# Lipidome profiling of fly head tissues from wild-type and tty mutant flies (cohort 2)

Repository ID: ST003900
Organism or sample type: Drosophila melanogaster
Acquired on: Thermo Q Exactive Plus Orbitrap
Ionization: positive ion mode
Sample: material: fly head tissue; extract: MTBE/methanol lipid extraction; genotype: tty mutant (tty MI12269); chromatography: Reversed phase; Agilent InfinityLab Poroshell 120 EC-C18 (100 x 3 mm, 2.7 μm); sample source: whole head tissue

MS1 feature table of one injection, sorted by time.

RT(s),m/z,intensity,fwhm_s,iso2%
626,394.344,1.8e5,8,-
626,554.389,1.5e5,4,-
626,536.320,1.1e5,7,-
627,745.011,4.2e5,14,-
627,608.290,3.6e5,11,-
627,564.314,2.0e5,11,-
627,501.297,1.3e5,7,-
627,602.273,1.2e5,11,-
627,586.296,1.0e5,10,-
627,485.331,3.8e5,13,-
627,538.431,2.2e5,12,-
627,543.386,1.0e5,9,-
628,355.183,1.8e5,12,-
628,476.312,1.1e5,10,-
629,465.316,1.5e5,14,-
629,550.386,2.3e5,12,-
629,572.368,1.5e5,9,-
629,329.221,1.3e5,11,-
630,411.325,1.2e5,11,-
630,510.363,1.2e5,9,-
630,451.318,1.8e5,12,-
631,722.496,3.5e5,16,-
631,563.348,1.8e5,11,-
631,925.519,1.3e5,23,-
631,325.213,1.2e5,15,-
631,601.419,7.8e5,7,11
631,339.169,3.1e5,11,-
631,624.405,1.6e5,8,-
631,353.230,1.3e5,10,-
632,487.201,1.9e5,12,-
632,701.486,1.3e5,8,-
632,369.297,2.6e5,16,-
632,377.199,2.3e5,11,-
632,415.154,1.7e5,12,56
632,683.410,1.1e5,8,-
633,399.182,4.3e5,11,-
633,623.401,3.3e5,9,-
633,653.472,1.7e5,5,-
633,379.262,1.6e5,12,-
633,565.370,1.1e5,13,-
